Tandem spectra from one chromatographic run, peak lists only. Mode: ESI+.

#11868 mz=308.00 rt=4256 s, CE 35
(168.87, 1) (209.90, 1) (248.77, 1) (261.17, 1) (271.78, 1) (279.80, 1) (281.72, 1) (289.14, 1) (289.83, 1) (307.62, 100).

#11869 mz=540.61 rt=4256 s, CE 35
(326.89, 10) (491.03, 2) (509.50, 2) (522.80, 11) (525.42, 2) (534.11, 3) (534.71, 100) (536.97, 1) (540.88, 1).

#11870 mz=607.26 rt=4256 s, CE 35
(607.01, 100).

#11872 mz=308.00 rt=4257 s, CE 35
(141.91, 1) (164.81, 1) (207.83, 1) (233.75, 1) (250.05, 1) (263.15, 1) (265.70, 1) (280.80, 1) (287.98, 1) (289.84, 1) (290.91, 1) (298.03, 1) (307.60, 100).

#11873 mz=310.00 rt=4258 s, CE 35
(309.68, 100).

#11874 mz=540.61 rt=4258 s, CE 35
(326.96, 8) (491.10, 2) (521.92, 1) (522.85, 10) (525.39, 1) (533.14, 1) (534.67, 100) (536.24, 2).

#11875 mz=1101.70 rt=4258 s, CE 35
(484.89, 6) (485.90, 7) (607.07, 5) (608.02, 5) (647.10, 18) (648.09, 16) (665.01, 68) (666.09, 100) (860.12, 4) (892.00, 16) (893.10, 28) (971.24, 5) (989.04, 4) (1043.12, 6) (1044.17, 70) (1074.17, 4) (1083.63, 3) (1084.30, 51).

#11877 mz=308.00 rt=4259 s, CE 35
(97.89, 1) (100.92, 1) (168.81, 1) (228.80, 1) (236.03, 1) (239.90, 1) (243.77, 1) (247.85, 1) (248.84, 1) (254.73, 1) (262.83, 1) (266.80, 1) (273.01, 1) (279.72, 1) (289.90, 1) (290.94, 1) (299.36, 1) (307.64, 100).

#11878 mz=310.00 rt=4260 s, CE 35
(96.96, 1) (138.83, 1) (245.84, 1) (246.81, 1) (250.17, 1) (250.82, 1) (268.75, 1) (281.79, 1) (289.70, 1) (291.77, 1) (299.71, 1) (309.61, 100).

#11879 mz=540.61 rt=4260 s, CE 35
(326.88, 9) (491.07, 2) (522.87, 10) (525.23, 2) (534.70, 100) (536.29, 1) (537.13, 1).

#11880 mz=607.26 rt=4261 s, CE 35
(606.97, 100).

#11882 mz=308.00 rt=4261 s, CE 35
(168.95, 1) (175.83, 1) (201.80, 1) (226.03, 1) (249.99, 1) (256.94, 1) (265.70, 1) (266.82, 1) (279.70, 1) (290.15, 1) (290.81, 1) (298.69, 1) (300.84, 1) (307.65, 100).

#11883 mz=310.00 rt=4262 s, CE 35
(122.89, 1) (138.93, 1) (214.05, 1) (233.89, 1) (235.92, 1) (241.91, 1) (250.07, 1) (250.76, 1) (252.08, 1) (252.72, 1) (268.93, 1) (273.74, 1) (281.83, 1) (282.89, 1) (289.04, 1) (291.96, 1) (303.88, 1) (309.65, 100).

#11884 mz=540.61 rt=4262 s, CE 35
(326.85, 9) (491.13, 2) (497.61, 1) (509.36, 1) (522.74, 10) (525.55, 2) (532.86, 1) (534.68, 100) (536.01, 3) (537.14, 1) (539.10, 1) (540.98, 1).

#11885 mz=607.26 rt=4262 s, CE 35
(607.00, 100).

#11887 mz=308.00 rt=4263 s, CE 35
(122.84, 1) (158.88, 1) (266.72, 1) (289.80, 1) (305.88, 1) (307.66, 100).

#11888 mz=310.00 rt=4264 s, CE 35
(129.94, 1) (155.86, 1) (168.81, 1) (221.81, 1) (225.74, 1) (246.08, 1) (263.99, 1) (267.01, 1) (268.82, 1) (280.83, 1) (281.77, 1) (289.29, 1) (290.99, 1) (291.81, 1) (292.76, 1) (297.98, 1) (299.74, 1) (309.66, 100).

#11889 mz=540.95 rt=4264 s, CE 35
(326.83, 4) (327.94, 1) (522.75, 7) (523.96, 2) (533.06, 1) (534.84, 100) (541.10, 2).

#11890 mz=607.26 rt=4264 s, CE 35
(606.95, 100).

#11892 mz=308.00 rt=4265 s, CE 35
(212.82, 1) (235.84, 1) (239.83, 1) (240.94, 1) (245.99, 1) (249.83, 1) (261.81, 1) (266.88, 1) (272.92, 1) (279.71, 1) (280.83, 1) (284.80, 1) (287.31, 1) (288.09, 1) (290.03, 1) (291.03, 1) (307.66, 100).

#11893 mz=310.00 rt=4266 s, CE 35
(150.88, 1) (181.89, 1) (209.76, 1) (241.89, 1) (251.90, 1) (261.91, 1) (285.99, 1) (289.28, 1) (292.76, 1) (300.91, 1) (309.60, 100).

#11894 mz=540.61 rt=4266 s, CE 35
(326.92, 8) (491.02, 2) (509.35, 1) (522.16, 1) (522.83, 10) (525.48, 1) (534.74, 100) (538.12, 1).

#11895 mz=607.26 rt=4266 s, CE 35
(606.99, 100).

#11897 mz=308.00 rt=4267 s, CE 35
(164.88, 1) (195.92, 1) (214.02, 1) (228.05, 1) (239.73, 1) (247.88, 1) (248.98, 1) (249.72, 1) (265.73, 1) (266.80, 1) (270.86, 1) (278.04, 1) (279.73, 1) (287.03, 1) (288.24, 1) (289.82, 1) (290.83, 1) (307.65, 100).

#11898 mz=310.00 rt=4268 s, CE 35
(122.86, 1) (191.93, 1) (231.98, 1) (233.86, 1) (243.80, 1) (246.19, 1) (248.85, 1) (249.73, 1) (250.88, 1) (252.22, 1) (288.86, 1) (289.80, 1) (291.05, 1) (291.89, 1) (292.72, 1) (309.64, 100).

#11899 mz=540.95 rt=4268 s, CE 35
(326.82, 5) (327.94, 1) (491.07, 1) (509.42, 1) (522.79, 7) (523.90, 2) (525.40, 2) (534.74, 100) (536.35, 1) (537.00, 1).

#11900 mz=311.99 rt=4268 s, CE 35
(106.93, 1) (123.84, 1) (134.93, 1) (194.98, 1) (251.83, 1) (253.82, 1) (280.72, 1) (282.69, 1) (283.83, 1) (291.20, 1) (294.71, 1) (311.64, 100).

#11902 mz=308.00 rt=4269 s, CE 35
(108.92, 1) (119.85, 1) (226.76, 1) (262.01, 1) (266.89, 1) (272.23, 1) (279.94, 1) (280.92, 1) (289.71, 1) (293.13, 1) (298.15, 1) (307.65, 100).

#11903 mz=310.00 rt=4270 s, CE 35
(161.81, 1) (208.84, 1) (246.89, 1) (249.83, 1) (251.96, 1) (264.83, 1) (265.98, 1) (267.71, 1) (268.76, 1) (274.73, 1) (281.87, 1) (289.27, 1) (290.06, 1) (291.09, 1) (291.89, 1) (309.62, 100).

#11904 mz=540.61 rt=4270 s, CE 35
(326.91, 8) (491.09, 2) (509.34, 1) (522.79, 11) (525.42, 2) (534.68, 100) (535.72, 6).

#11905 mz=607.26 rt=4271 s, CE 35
(607.04, 100).

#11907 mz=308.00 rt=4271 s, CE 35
(307.66, 100).

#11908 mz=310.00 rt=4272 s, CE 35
(241.73, 1) (252.07, 1) (264.75, 1) (267.73, 1) (274.22, 1) (281.70, 1) (286.17, 1) (288.84, 1) (291.13, 1) (292.00, 1) (292.83, 1) (309.60, 100).

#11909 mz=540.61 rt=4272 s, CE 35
(326.94, 9) (491.19, 2) (509.28, 2) (522.84, 10) (534.69, 100) (536.10, 3) (537.25, 1).

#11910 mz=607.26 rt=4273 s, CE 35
(606.98, 100).

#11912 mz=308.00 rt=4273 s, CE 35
(172.83, 1) (177.08, 1) (222.92, 1) (225.85, 1) (228.06, 1) (248.77, 1) (261.90, 1) (264.03, 1) (265.77, 1) (266.75, 1) (272.29, 1) (279.72, 1) (288.91, 1) (289.77, 1) (290.91, 1) (307.62, 100).

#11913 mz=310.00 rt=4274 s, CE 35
(132.89, 1) (133.90, 1) (149.86, 1) (193.84, 1) (218.85, 1) (241.94, 1) (250.93, 1) (251.94, 1) (265.73, 1) (274.09, 1) (274.80, 1) (279.85, 1) (281.87, 1) (289.21, 1) (290.98, 1) (291.91, 1) (292.92, 1) (309.63, 100).

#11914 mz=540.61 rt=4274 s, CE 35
(326.91, 8) (509.46, 2) (522.29, 2) (522.91, 9) (523.84, 1) (525.32, 2) (534.69, 100) (536.25, 2).

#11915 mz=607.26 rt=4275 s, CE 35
(607.01, 100).

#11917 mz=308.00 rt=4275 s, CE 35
(307.67, 100).

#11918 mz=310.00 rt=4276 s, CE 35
(267.77, 1) (309.67, 100).

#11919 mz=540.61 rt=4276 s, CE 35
(326.93, 8) (491.03, 2) (509.32, 1) (522.22, 3) (522.88, 9) (525.20, 1) (534.69, 100) (536.35, 3).

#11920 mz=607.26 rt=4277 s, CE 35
(606.98, 100).

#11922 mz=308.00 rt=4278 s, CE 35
(122.89, 1) (146.88, 1) (156.85, 1) (187.82, 1) (210.85, 1) (212.78, 1) (248.13, 1) (261.90, 1) (271.83, 1) (279.73, 1) (289.68, 1) (299.08, 1) (307.62, 100).

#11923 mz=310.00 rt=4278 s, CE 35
(122.92, 1) (168.88, 1) (170.93, 1) (239.84, 1) (250.83, 1) (251.80, 1) (262.21, 1) (263.89, 1) (265.78, 1) (268.73, 1) (272.98, 1) (275.99, 1) (280.69, 1) (281.97, 1) (291.85, 1) (293.02, 1) (297.26, 1) (309.64, 100).

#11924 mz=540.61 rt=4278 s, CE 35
(326.91, 7) (490.98, 2) (497.49, 1) (509.34, 2) (522.09, 1) (522.88, 8) (534.73, 100) (536.38, 1).

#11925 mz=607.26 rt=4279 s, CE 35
(607.06, 100).

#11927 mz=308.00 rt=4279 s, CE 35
(261.86, 1) (279.78, 1) (287.93, 1) (289.08, 1) (290.24, 1) (291.05, 1) (307.62, 100).

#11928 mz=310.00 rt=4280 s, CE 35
(165.81, 1) (168.79, 1) (231.98, 1) (237.86, 1) (249.80, 1) (250.95, 1) (256.02, 1) (263.96, 1) (270.83, 1) (272.97, 1) (273.91, 1) (282.73, 1) (291.85, 1) (292.91, 1) (297.26, 1) (300.74, 1) (309.62, 100).

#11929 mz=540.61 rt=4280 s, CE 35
(326.89, 7) (491.17, 2) (509.36, 1) (522.87, 8) (525.38, 1) (533.00, 1) (534.78, 100) (536.34, 1) (537.27, 1).

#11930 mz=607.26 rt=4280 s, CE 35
(607.00, 100).

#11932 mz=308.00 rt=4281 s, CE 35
(114.97, 1) (181.85, 1) (247.73, 1) (248.74, 1) (256.84, 1) (266.92, 1) (271.87, 1) (277.91, 1) (279.74, 1) (307.64, 100).

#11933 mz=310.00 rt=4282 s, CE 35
(142.97, 1) (159.82, 1) (184.82, 1) (195.91, 1) (224.75, 1) (241.87, 1) (250.86, 1) (251.87, 1) (263.81, 1) (264.86, 1) (274.08, 1) (281.74, 1) (290.69, 1) (292.01, 1) (293.05, 1) (297.95, 1) (300.73, 1) (309.63, 100).

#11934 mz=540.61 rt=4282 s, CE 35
(326.93, 8) (491.02, 2) (509.39, 1) (522.87, 11) (525.34, 1) (534.72, 100) (536.62, 1) (540.99, 1).

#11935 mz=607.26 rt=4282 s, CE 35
(606.99, 100).

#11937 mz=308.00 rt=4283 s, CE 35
(307.68, 100).

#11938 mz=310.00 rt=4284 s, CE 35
(132.87, 1) (166.95, 1) (232.04, 1) (240.76, 1) (241.78, 1) (243.87, 1) (249.78, 1) (250.84, 1) (251.95, 1) (263.78, 1) (268.79, 1) (279.17, 1) (281.80, 1) (289.12, 1) (289.80, 1) (291.88, 1) (293.04, 1) (309.61, 100).

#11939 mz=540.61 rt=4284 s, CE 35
(326.89, 9) (491.00, 2) (522.23, 1) (522.86, 9) (525.20, 1) (534.66, 100) (535.65, 6) (540.98, 1).

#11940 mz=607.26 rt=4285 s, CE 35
(607.01, 100).

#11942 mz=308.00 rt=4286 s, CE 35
(307.69, 100).

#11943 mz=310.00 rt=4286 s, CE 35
(309.68, 100).

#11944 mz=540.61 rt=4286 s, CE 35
(326.90, 9) (491.19, 2) (509.48, 1) (522.78, 11) (534.64, 100) (535.58, 6) (536.83, 1).

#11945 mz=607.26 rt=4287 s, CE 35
(607.01, 100).

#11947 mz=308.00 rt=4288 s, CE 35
(157.85, 1) (198.82, 1) (219.99, 1) (237.02, 1) (243.97, 1) (282.86, 1) (284.87, 1) (287.88, 1) (290.90, 1) (299.12, 1) (307.61, 100).

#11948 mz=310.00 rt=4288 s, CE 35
(210.14, 1) (226.07, 1) (227.75, 1) (232.96, 1) (241.88, 1) (249.88, 1) (251.85, 1) (264.04, 1) (268.83, 1) (274.10, 1) (289.20, 1) (290.92, 1) (291.80, 1) (297.95, 1) (307.80, 1) (309.63, 100).

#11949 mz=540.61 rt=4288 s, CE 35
(326.87, 8) (490.84, 2) (509.36, 2) (522.74, 10) (525.50, 1) (534.74, 100) (536.33, 3) (537.61, 1) (540.89, 1).

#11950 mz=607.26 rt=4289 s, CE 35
(606.98, 100).

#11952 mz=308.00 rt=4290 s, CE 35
(178.90, 1) (225.92, 1) (249.92, 1) (265.73, 1) (272.04, 1) (272.73, 1) (276.85, 1) (279.78, 1) (281.91, 1) (287.94, 1) (290.70, 1) (307.64, 100).

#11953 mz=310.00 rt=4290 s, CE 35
(309.68, 100).

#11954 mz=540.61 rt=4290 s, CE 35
(326.90, 8) (491.14, 1) (509.35, 2) (522.27, 1) (522.91, 8) (525.29, 2) (534.72, 100) (536.14, 2) (540.99, 1).

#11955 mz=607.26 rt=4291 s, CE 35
(607.01, 100).

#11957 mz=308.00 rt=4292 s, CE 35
(205.77, 1) (230.91, 1) (239.80, 1) (249.83, 1) (252.13, 1) (266.75, 1) (271.97, 1) (272.85, 1) (278.26, 1) (280.72, 1) (287.18, 1) (296.02, 1) (298.78, 1) (307.61, 100).

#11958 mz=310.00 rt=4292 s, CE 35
(143.90, 1) (252.16, 1) (253.89, 1) (263.89, 1) (267.80, 1) (268.80, 1) (274.26, 1) (282.05, 1) (284.01, 1) (289.30, 1) (291.99, 1) (293.80, 1) (307.01, 1) (307.90, 1) (309.62, 100).

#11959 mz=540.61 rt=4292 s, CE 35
(326.88, 7) (491.05, 1) (509.37, 1) (522.74, 8) (525.39, 1) (533.06, 1) (534.72, 100) (540.96, 1).

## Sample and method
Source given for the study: Solanum lycopersicum
Acquired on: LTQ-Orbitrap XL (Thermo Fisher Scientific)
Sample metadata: cultivar: Micro-Tom; tissue: fruit; dev stage: stage 1 fruit; organism: Solanum lycopersicum; ecotype: Micro-Tom
Title: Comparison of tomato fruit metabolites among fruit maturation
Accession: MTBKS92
